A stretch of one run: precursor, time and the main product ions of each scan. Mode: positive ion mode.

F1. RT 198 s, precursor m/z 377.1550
Mz 243.091 ab 100
Mz 172.091 ab 17
Mz 216.081 ab 14
Mz 184.099 ab 14
Mz 266.035 ab 11
Mz 200.091 ab 10
Mz 146.064 ab 9
Mz 120.085 ab 9
Mz 84.087 ab 9
Mz 244.091 ab 9
Mz 124.081 ab 8
Mz 86.102 ab 7
Mz 136.080 ab 6
Mz 164.074 ab 6

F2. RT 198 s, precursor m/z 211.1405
Mz 133.105 ab 100
Mz 105.075 ab 62
Mz 91.059 ab 49
Mz 151.117 ab 48
Mz 146.063 ab 47
Mz 81.075 ab 43
Mz 109.068 ab 37
Mz 147.122 ab 25
Mz 95.053 ab 21
Mz 155.075 ab 17
Mz 134.108 ab 16
Mz 128.054 ab 14
Mz 67.061 ab 14
Mz 149.100 ab 13

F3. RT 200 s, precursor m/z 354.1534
Mz 152.075 ab 100
Mz 150.059 ab 96
Mz 130.069 ab 79
Mz 163.091 ab 42
Mz 281.130 ab 41
Mz 225.089 ab 36
Mz 285.103 ab 32
Mz 275.120 ab 28
Mz 293.131 ab 24
Mz 134.064 ab 24
Mz 249.107 ab 24
Mz 279.115 ab 22
Mz 207.081 ab 22
Mz 136.080 ab 21

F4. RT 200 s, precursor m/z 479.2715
Mz 251.128 ab 100
Mz 252.131 ab 20
Mz 136.080 ab 18
Mz 233.118 ab 12
Mz 249.112 ab 10
Mz 156.080 ab 9
Mz 110.075 ab 9
Mz 86.103 ab 8
Mz 146.064 ab 8
Mz 173.131 ab 8
Mz 334.141 ab 8
Mz 129.108 ab 8
Mz 301.076 ab 7
Mz 159.079 ab 7

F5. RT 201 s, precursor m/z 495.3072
Mz 466.272 ab 100
Mz 478.271 ab 41
Mz 155.122 ab 40
Mz 467.275 ab 39
Mz 421.214 ab 38
Mz 452.256 ab 31
Mz 112.117 ab 27
Mz 225.094 ab 26
Mz 350.177 ab 18
Mz 129.143 ab 16
Mz 479.275 ab 15
Mz 422.217 ab 13
Mz 100.080 ab 13
Mz 253.089 ab 12

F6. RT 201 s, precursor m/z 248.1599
Mz 225.094 ab 100
Mz 155.122 ab 55
Mz 112.117 ab 26
Mz 107.053 ab 19
Mz 210.069 ab 16
Mz 113.075 ab 13
Mz 131.053 ab 11
Mz 84.086 ab 10
Mz 226.097 ab 10
Mz 120.061 ab 10
Mz 91.060 ab 9
Mz 119.054 ab 8
Mz 103.059 ab 7
Mz 104.067 ab 6

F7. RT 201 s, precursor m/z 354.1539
Mz 150.059 ab 100
Mz 152.075 ab 75
Mz 130.069 ab 61
Mz 163.090 ab 43
Mz 281.132 ab 39
Mz 225.091 ab 39
Mz 249.106 ab 34
Mz 275.119 ab 26
Mz 207.081 ab 24
Mz 292.146 ab 21
Mz 134.064 ab 20
Mz 267.116 ab 19
Mz 136.081 ab 19
Mz 285.105 ab 17

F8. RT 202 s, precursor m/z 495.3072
Mz 466.271 ab 100
Mz 478.271 ab 41
Mz 421.214 ab 39
Mz 155.122 ab 38
Mz 467.275 ab 36
Mz 225.094 ab 30
Mz 452.255 ab 30
Mz 112.116 ab 27
Mz 350.177 ab 20
Mz 129.142 ab 17
Mz 100.081 ab 16
Mz 479.275 ab 16
Mz 253.089 ab 12
Mz 422.216 ab 12

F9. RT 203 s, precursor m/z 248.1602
Mz 225.094 ab 100
Mz 155.122 ab 62
Mz 112.116 ab 23
Mz 210.071 ab 17
Mz 84.086 ab 15
Mz 226.097 ab 13
Mz 113.075 ab 12
Mz 107.054 ab 11
Mz 131.054 ab 11
Mz 120.061 ab 11
Mz 91.059 ab 10
Mz 182.076 ab 8
Mz 179.089 ab 8
Mz 119.053 ab 7

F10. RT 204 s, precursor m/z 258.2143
Mz 240.199 ab 100
Mz 222.188 ab 37
Mz 241.201 ab 11
Mz 81.075 ab 4
Mz 223.192 ab 4
Mz 70.071 ab 3
Mz 95.089 ab 3

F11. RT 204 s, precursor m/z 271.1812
Mz 107.054 ab 100
Mz 150.071 ab 50
Mz 155.122 ab 50
Mz 191.074 ab 46
Mz 121.069 ab 38
Mz 112.117 ab 31
Mz 165.094 ab 26
Mz 223.031 ab 26
Mz 241.041 ab 24
Mz 163.080 ab 18
Mz 149.064 ab 16
Mz 135.049 ab 15
Mz 205.020 ab 15
Mz 206.120 ab 14

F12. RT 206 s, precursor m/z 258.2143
Mz 240.199 ab 100
Mz 222.189 ab 41
Mz 241.202 ab 11
Mz 81.075 ab 8
Mz 95.090 ab 5
Mz 223.193 ab 4
Mz 70.071 ab 3

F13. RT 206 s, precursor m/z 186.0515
Mz 107.053 ab 100
Mz 121.069 ab 97
Mz 103.058 ab 34
Mz 93.075 ab 32
Mz 151.013 ab 31
Mz 105.050 ab 22
Mz 91.060 ab 21
Mz 133.000 ab 20
Mz 177.028 ab 14
Mz 95.053 ab 13
Mz 169.021 ab 13
Mz 77.045 ab 12
Mz 104.055 ab 12
Mz 122.069 ab 11

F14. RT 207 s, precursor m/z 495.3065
Mz 493.283 ab 100
Mz 265.089 ab 76
Mz 466.271 ab 72
Mz 155.122 ab 49
Mz 478.273 ab 33
Mz 112.116 ab 29
Mz 229.206 ab 26
Mz 421.215 ab 26
Mz 452.256 ab 24
Mz 225.094 ab 23
Mz 467.275 ab 22
Mz 251.073 ab 20
Mz 100.080 ab 18
Mz 129.143 ab 17

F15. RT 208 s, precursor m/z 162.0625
Mz 162.059 ab 100
Mz 116.054 ab 40
Mz 144.048 ab 19
Mz 89.044 ab 14
Mz 91.058 ab 8
Mz 120.051 ab 6
Mz 117.056 ab 4
Mz 94.069 ab 4
Mz 105.077 ab 3
Mz 139.011 ab 3
Mz 92.055 ab 3
Mz 145.052 ab 3
Mz 134.065 ab 2
Mz 135.068 ab 2

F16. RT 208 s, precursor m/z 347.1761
Mz 275.149 ab 100
Mz 347.171 ab 58
Mz 187.148 ab 23
Mz 86.102 ab 13
Mz 276.151 ab 10
Mz 84.087 ab 7
Mz 273.130 ab 6
Mz 287.019 ab 6
Mz 156.081 ab 5
Mz 110.076 ab 5
Mz 140.075 ab 4
Mz 171.119 ab 4
Mz 100.080 ab 4
Mz 289.165 ab 4

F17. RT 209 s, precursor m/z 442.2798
Mz 206.121 ab 100
Mz 205.137 ab 17
Mz 277.194 ab 16
Mz 207.124 ab 14
Mz 276.210 ab 12
Mz 294.221 ab 11
Mz 107.053 ab 10
Mz 425.246 ab 9
Mz 220.136 ab 7
Mz 223.147 ab 5
Mz 72.087 ab 4
Mz 149.064 ab 4
Mz 278.198 ab 3

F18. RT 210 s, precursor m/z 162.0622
Mz 162.059 ab 100
Mz 116.054 ab 42
Mz 144.049 ab 20
Mz 89.044 ab 18
Mz 120.048 ab 4
Mz 134.065 ab 4
Mz 117.059 ab 4
Mz 129.049 ab 3
Mz 91.061 ab 2
Mz 92.054 ab 2
Mz 94.070 ab 2
Mz 126.039 ab 2
Mz 117.036 ab 2
Mz 145.051 ab 2

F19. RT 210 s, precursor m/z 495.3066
Mz 493.283 ab 100
Mz 265.095 ab 65
Mz 155.122 ab 45
Mz 466.270 ab 40
Mz 467.277 ab 24
Mz 421.214 ab 21
Mz 478.272 ab 21
Mz 229.206 ab 18
Mz 129.144 ab 18
Mz 251.075 ab 17
Mz 452.260 ab 16
Mz 112.115 ab 14
Mz 225.096 ab 12
Mz 251.126 ab 11

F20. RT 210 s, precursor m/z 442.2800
Mz 206.121 ab 100
Mz 205.137 ab 17
Mz 277.195 ab 15
Mz 207.124 ab 14
Mz 107.054 ab 12
Mz 276.210 ab 11
Mz 294.221 ab 10
Mz 425.246 ab 8
Mz 220.137 ab 7
Mz 149.064 ab 5
Mz 72.087 ab 4
Mz 223.147 ab 4

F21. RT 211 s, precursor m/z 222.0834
Mz 162.059 ab 100
Mz 144.049 ab 16
Mz 134.064 ab 11
Mz 107.054 ab 8
Mz 116.054 ab 7
Mz 163.062 ab 5
Mz 148.043 ab 5

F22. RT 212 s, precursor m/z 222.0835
Mz 162.059 ab 100
Mz 144.049 ab 18
Mz 134.065 ab 13
Mz 116.055 ab 8
Mz 107.054 ab 7
Mz 148.042 ab 6
Mz 163.063 ab 5
Mz 165.027 ab 4

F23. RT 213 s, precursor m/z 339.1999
Mz 196.101 ab 100
Mz 197.084 ab 40
Mz 136.079 ab 26
Mz 248.069 ab 24
Mz 164.075 ab 23
Mz 120.084 ab 14
Mz 151.081 ab 11
Mz 134.098 ab 10
Mz 161.114 ab 10
Mz 182.085 ab 10
Mz 229.159 ab 9
Mz 86.101 ab 9
Mz 313.103 ab 8
Mz 194.123 ab 8

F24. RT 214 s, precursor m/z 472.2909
Mz 236.131 ab 100
Mz 206.121 ab 86
Mz 137.064 ab 22
Mz 235.148 ab 20
Mz 237.134 ab 17
Mz 307.205 ab 16
Mz 277.194 ab 16
Mz 455.255 ab 14
Mz 306.220 ab 13
Mz 205.136 ab 13
Mz 207.124 ab 11
Mz 72.087 ab 10
Mz 294.221 ab 10
Mz 276.211 ab 9

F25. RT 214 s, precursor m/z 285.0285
Mz 152.021 ab 100
Mz 108.049 ab 40
Mz 156.016 ab 35
Mz 92.054 ab 28
Mz 132.016 ab 16
Mz 86.011 ab 7
Mz 153.023 ab 7
Mz 154.017 ab 5
Mz 130.020 ab 4
Mz 110.065 ab 3

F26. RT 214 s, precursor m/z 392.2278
Mz 199.148 ab 100
Mz 98.101 ab 88
Mz 319.175 ab 76
Mz 236.999 ab 47
Mz 171.154 ab 34
Mz 235.003 ab 32
Mz 120.086 ab 19
Mz 155.122 ab 18
Mz 390.007 ab 17
Mz 86.101 ab 15
Mz 200.151 ab 13
Mz 166.090 ab 11
Mz 236.006 ab 11
Mz 142.127 ab 10

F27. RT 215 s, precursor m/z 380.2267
Mz 187.148 ab 100
Mz 86.102 ab 21
Mz 142.127 ab 20
Mz 188.152 ab 9
Mz 143.123 ab 8
Mz 120.085 ab 8
Mz 101.076 ab 7
Mz 166.089 ab 5
Mz 215.142 ab 4

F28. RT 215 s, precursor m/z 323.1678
Mz 164.075 ab 100
Mz 136.080 ab 33
Mz 124.080 ab 24
Mz 182.085 ab 16
Mz 165.078 ab 6
Mz 96.085 ab 5
Mz 137.082 ab 4
Mz 148.080 ab 3

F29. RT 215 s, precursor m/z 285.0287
Mz 152.020 ab 100
Mz 108.049 ab 46
Mz 156.016 ab 40
Mz 92.054 ab 34
Mz 132.016 ab 16
Mz 86.011 ab 8
Mz 153.024 ab 8
Mz 130.021 ab 6
Mz 110.065 ab 6
Mz 154.017 ab 4

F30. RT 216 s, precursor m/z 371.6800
Mz 217.138 ab 100
Mz 110.076 ab 97
Mz 153.070 ab 56
Mz 245.132 ab 40
Mz 120.085 ab 28
Mz 70.071 ab 24
Mz 86.102 ab 23
Mz 121.048 ab 18
Mz 111.061 ab 17
Mz 181.064 ab 16
Mz 218.140 ab 15
Mz 171.026 ab 14
Mz 139.055 ab 13
Mz 84.050 ab 11

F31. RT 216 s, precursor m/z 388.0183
Mz 235.002 ab 100
Mz 236.006 ab 16
Mz 319.175 ab 14
Mz 126.026 ab 10
Mz 237.000 ab 7
Mz 177.016 ab 6
Mz 212.007 ab 4
Mz 110.074 ab 3

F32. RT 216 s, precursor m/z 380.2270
Mz 187.147 ab 100
Mz 86.101 ab 17
Mz 142.127 ab 16
Mz 120.085 ab 12
Mz 101.076 ab 12
Mz 166.092 ab 7
Mz 143.123 ab 6
Mz 333.126 ab 5
Mz 74.065 ab 5
Mz 188.151 ab 5
Mz 116.075 ab 4
Mz 279.176 ab 4
Mz 110.073 ab 4
Mz 130.069 ab 4

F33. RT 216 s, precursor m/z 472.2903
Mz 236.131 ab 100
Mz 206.121 ab 99
Mz 469.162 ab 62
Mz 470.160 ab 48
Mz 137.064 ab 25
Mz 455.259 ab 23
Mz 235.148 ab 21
Mz 307.208 ab 19
Mz 207.124 ab 19
Mz 237.137 ab 18
Mz 306.219 ab 17
Mz 277.194 ab 14
Mz 107.056 ab 13
Mz 324.230 ab 13

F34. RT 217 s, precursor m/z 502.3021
Mz 236.131 ab 100
Mz 137.064 ab 18
Mz 307.205 ab 18
Mz 235.148 ab 16
Mz 237.134 ab 14
Mz 306.219 ab 13
Mz 324.231 ab 13
Mz 485.266 ab 9
Mz 253.158 ab 7
Mz 250.146 ab 7
Mz 423.325 ab 6
Mz 245.149 ab 5
Mz 179.075 ab 5
Mz 72.086 ab 4

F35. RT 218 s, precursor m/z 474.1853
Mz 206.121 ab 100
Mz 472.281 ab 66
Mz 236.130 ab 50
Mz 455.255 ab 44
Mz 250.146 ab 17
Mz 137.064 ab 15
Mz 207.123 ab 14
Mz 107.053 ab 11
Mz 237.131 ab 10
Mz 472.154 ab 9
Mz 324.228 ab 9
Mz 456.259 ab 9
Mz 235.148 ab 9
Mz 72.088 ab 8

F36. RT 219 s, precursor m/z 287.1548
Mz 215.129 ab 100
Mz 108.049 ab 91
Mz 156.015 ab 87
Mz 92.055 ab 65
Mz 110.064 ab 16
Mz 152.021 ab 13
Mz 154.017 ab 12
Mz 130.022 ab 11
Mz 107.052 ab 9
Mz 132.017 ab 8
Mz 119.089 ab 7
Mz 157.019 ab 7
Mz 102.097 ab 7
Mz 129.073 ab 7

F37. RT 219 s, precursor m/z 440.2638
Mz 147.048 ab 100
Mz 206.121 ab 78
Mz 323.093 ab 43
Mz 204.106 ab 39
Mz 201.059 ab 36
Mz 277.192 ab 29
Mz 294.219 ab 25
Mz 256.063 ab 19
Mz 203.120 ab 13
Mz 324.098 ab 11
Mz 187.148 ab 11
Mz 148.051 ab 11
Mz 207.123 ab 11
Mz 422.160 ab 10

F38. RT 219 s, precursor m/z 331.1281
Mz 149.063 ab 100
Mz 152.075 ab 59
Mz 161.063 ab 35
Mz 123.048 ab 26
Mz 259.116 ab 21
Mz 170.084 ab 20
Mz 121.069 ab 13
Mz 165.059 ab 11
Mz 150.068 ab 10
Mz 159.121 ab 10
Mz 295.102 ab 8
Mz 176.110 ab 7
Mz 175.079 ab 6
Mz 105.075 ab 6

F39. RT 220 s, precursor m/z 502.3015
Mz 236.130 ab 100
Mz 347.128 ab 33
Mz 485.270 ab 29
Mz 137.064 ab 25
Mz 307.208 ab 20
Mz 237.135 ab 19
Mz 235.146 ab 16
Mz 324.229 ab 11
Mz 148.007 ab 11
Mz 486.267 ab 10
Mz 500.294 ab 10
Mz 250.148 ab 9
Mz 110.077 ab 8
Mz 120.085 ab 8

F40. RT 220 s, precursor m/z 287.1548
Mz 215.129 ab 100
Mz 108.049 ab 32
Mz 92.054 ab 24
Mz 156.015 ab 21
Mz 216.132 ab 7
Mz 154.017 ab 6
Mz 93.076 ab 6
Mz 152.020 ab 4
Mz 130.022 ab 4
Mz 107.054 ab 3

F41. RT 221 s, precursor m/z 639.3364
Mz 263.142 ab 100
Mz 295.169 ab 53
Mz 313.178 ab 52
Mz 331.189 ab 45
Mz 323.162 ab 39
Mz 116.075 ab 38
Mz 341.173 ab 32
Mz 265.157 ab 32
Mz 236.116 ab 29
Mz 293.153 ab 27
Mz 279.137 ab 25
Mz 218.106 ab 25
Mz 120.085 ab 23
Mz 359.184 ab 20

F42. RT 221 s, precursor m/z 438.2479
Mz 147.048 ab 100
Mz 204.106 ab 71
Mz 292.204 ab 38
Mz 323.093 ab 25
Mz 201.058 ab 19
Mz 275.178 ab 18
Mz 363.200 ab 15
Mz 148.052 ab 14
Mz 293.207 ab 10
Mz 205.108 ab 9
Mz 206.121 ab 9
Mz 435.222 ab 9
Mz 256.064 ab 9
Mz 119.053 ab 7

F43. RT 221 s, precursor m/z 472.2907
Mz 255.105 ab 100
Mz 206.119 ab 97
Mz 157.112 ab 91
Mz 177.058 ab 87
Mz 297.115 ab 86
Mz 147.048 ab 74
Mz 229.159 ab 69
Mz 236.128 ab 55
Mz 470.272 ab 52
Mz 86.102 ab 47
Mz 214.160 ab 46
Mz 469.159 ab 45
Mz 197.134 ab 43
Mz 98.065 ab 41

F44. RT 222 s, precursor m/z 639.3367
Mz 263.142 ab 100
Mz 313.178 ab 65
Mz 236.115 ab 49
Mz 295.168 ab 46
Mz 323.163 ab 40
Mz 331.189 ab 38
Mz 116.075 ab 33
Mz 341.173 ab 30
Mz 265.157 ab 29
Mz 349.198 ab 29
Mz 293.152 ab 28
Mz 120.085 ab 27
Mz 218.106 ab 26
Mz 279.136 ab 22

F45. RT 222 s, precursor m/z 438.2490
Mz 348.125 ab 100
Mz 147.048 ab 93
Mz 204.106 ab 66
Mz 436.224 ab 58
Mz 291.068 ab 45
Mz 292.206 ab 40
Mz 419.199 ab 39
Mz 363.200 ab 36
Mz 435.218 ab 24
Mz 201.059 ab 23
Mz 225.094 ab 21
Mz 349.128 ab 19
Mz 323.093 ab 19
Mz 420.205 ab 16

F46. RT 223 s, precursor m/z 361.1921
Mz 289.165 ab 100
Mz 290.168 ab 11
Mz 235.003 ab 4
Mz 281.008 ab 3

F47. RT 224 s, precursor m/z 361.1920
Mz 289.165 ab 100
Mz 290.170 ab 16
Mz 120.085 ab 3
Mz 235.002 ab 3

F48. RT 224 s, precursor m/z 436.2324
Mz 348.125 ab 100
Mz 291.068 ab 58
Mz 147.049 ab 53
Mz 204.104 ab 44
Mz 363.202 ab 39
Mz 419.196 ab 38
Mz 265.090 ab 33
Mz 292.204 ab 30
Mz 349.130 ab 24
Mz 120.087 ab 22
Mz 146.040 ab 16
Mz 145.032 ab 15
Mz 323.092 ab 14
Mz 290.085 ab 14

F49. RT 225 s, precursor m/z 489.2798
Mz 199.148 ab 100
Mz 145.065 ab 79
Mz 116.077 ab 35
Mz 227.142 ab 30
Mz 120.085 ab 30
Mz 263.142 ab 24
Mz 171.152 ab 20
Mz 200.151 ab 19
Mz 86.101 ab 11
Mz 98.102 ab 7
Mz 228.146 ab 7
Mz 155.122 ab 7
Mz 146.067 ab 6
Mz 183.120 ab 6

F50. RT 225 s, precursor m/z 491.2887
Mz 199.147 ab 100
Mz 145.065 ab 92
Mz 120.086 ab 39
Mz 227.142 ab 34
Mz 116.075 ab 26
Mz 171.154 ab 23
Mz 263.143 ab 20
Mz 98.102 ab 13
Mz 200.153 ab 11
Mz 116.039 ab 9
Mz 166.091 ab 9
Mz 88.081 ab 8
Mz 146.071 ab 6
Mz 136.082 ab 6

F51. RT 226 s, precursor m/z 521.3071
Mz 231.174 ab 100
Mz 118.090 ab 74
Mz 263.143 ab 49
Mz 211.148 ab 48
Mz 116.075 ab 44
Mz 120.086 ab 43
Mz 259.168 ab 29
Mz 239.142 ab 20
Mz 229.157 ab 20
Mz 232.177 ab 14
Mz 257.153 ab 11
Mz 406.236 ab 9
Mz 365.118 ab 9
Mz 100.082 ab 9

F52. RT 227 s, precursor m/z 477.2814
Mz 187.148 ab 100
Mz 120.085 ab 42
Mz 116.075 ab 30
Mz 263.142 ab 28
Mz 215.142 ab 27
Mz 188.151 ab 12
Mz 264.146 ab 5
Mz 86.102 ab 5
Mz 142.127 ab 5
Mz 101.076 ab 4
Mz 216.145 ab 4
Mz 121.088 ab 3

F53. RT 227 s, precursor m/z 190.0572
Mz 162.059 ab 100
Mz 144.049 ab 98
Mz 116.054 ab 68
Mz 145.051 ab 8
Mz 89.044 ab 7
Mz 163.063 ab 4

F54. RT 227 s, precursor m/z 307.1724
Mz 164.075 ab 100
Mz 138.095 ab 71
Mz 136.080 ab 64
Mz 124.079 ab 17
Mz 162.058 ab 14
Mz 126.095 ab 12
Mz 228.050 ab 11
Mz 229.058 ab 11
Mz 165.077 ab 9
Mz 166.089 ab 8
Mz 93.075 ab 7
Mz 176.087 ab 7
Mz 122.064 ab 6
Mz 180.107 ab 6

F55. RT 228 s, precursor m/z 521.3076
Mz 118.091 ab 100
Mz 231.173 ab 88
Mz 116.075 ab 54
Mz 263.142 ab 48
Mz 211.148 ab 44
Mz 259.169 ab 42
Mz 120.085 ab 41
Mz 239.141 ab 28
Mz 232.178 ab 18
Mz 229.158 ab 15
Mz 406.237 ab 14
Mz 264.144 ab 13
Mz 100.081 ab 12
Mz 86.101 ab 12

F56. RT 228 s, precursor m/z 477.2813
Mz 187.148 ab 100
Mz 120.085 ab 40
Mz 116.075 ab 30
Mz 263.142 ab 28
Mz 215.143 ab 26
Mz 188.151 ab 12
Mz 86.102 ab 6
Mz 264.145 ab 5
Mz 142.127 ab 5
Mz 101.075 ab 4
Mz 121.088 ab 4
Mz 216.145 ab 3

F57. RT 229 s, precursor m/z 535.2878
Mz 245.153 ab 100
Mz 263.142 ab 79
Mz 132.070 ab 61
Mz 116.075 ab 56
Mz 120.085 ab 51
Mz 273.147 ab 41
Mz 225.163 ab 39
Mz 253.159 ab 34
Mz 86.101 ab 18
Mz 243.174 ab 14
Mz 264.145 ab 13
Mz 130.092 ab 13
Mz 226.166 ab 10
Mz 246.158 ab 10

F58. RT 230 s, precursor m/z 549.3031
Mz 146.086 ab 100
Mz 259.168 ab 65
Mz 263.142 ab 48
Mz 287.163 ab 37
Mz 116.075 ab 35
Mz 239.179 ab 30
Mz 120.085 ab 28
Mz 100.080 ab 17
Mz 267.173 ab 13
Mz 260.172 ab 11
Mz 147.088 ab 7
Mz 264.146 ab 7
Mz 86.102 ab 6
Mz 241.158 ab 6

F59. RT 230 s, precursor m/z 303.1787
Mz 180.106 ab 100
Mz 138.097 ab 21
Mz 124.080 ab 21
Mz 120.086 ab 15
Mz 145.106 ab 15
Mz 136.080 ab 14
Mz 107.053 ab 14
Mz 93.075 ab 14
Mz 181.111 ab 13
Mz 133.070 ab 13
Mz 96.085 ab 13
Mz 107.091 ab 12
Mz 119.091 ab 12
Mz 79.061 ab 11

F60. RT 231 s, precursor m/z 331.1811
Mz 259.154 ab 100
Mz 260.161 ab 7

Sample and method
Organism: Mus musculus
Instrument: impact
Preparation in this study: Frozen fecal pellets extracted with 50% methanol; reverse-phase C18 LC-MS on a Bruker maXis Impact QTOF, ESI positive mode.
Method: LC-MS C18 positive ESI, maXis Impact
Material: feces
Infection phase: post
Latitude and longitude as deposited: 32.84 N, 117.26 W
Time: day 49 post-infection
Treatment: Trypanosoma cruzi infection (CL+Luc)
Health: Chagas disease (infected)
Extract: 50% methanol
MassIVE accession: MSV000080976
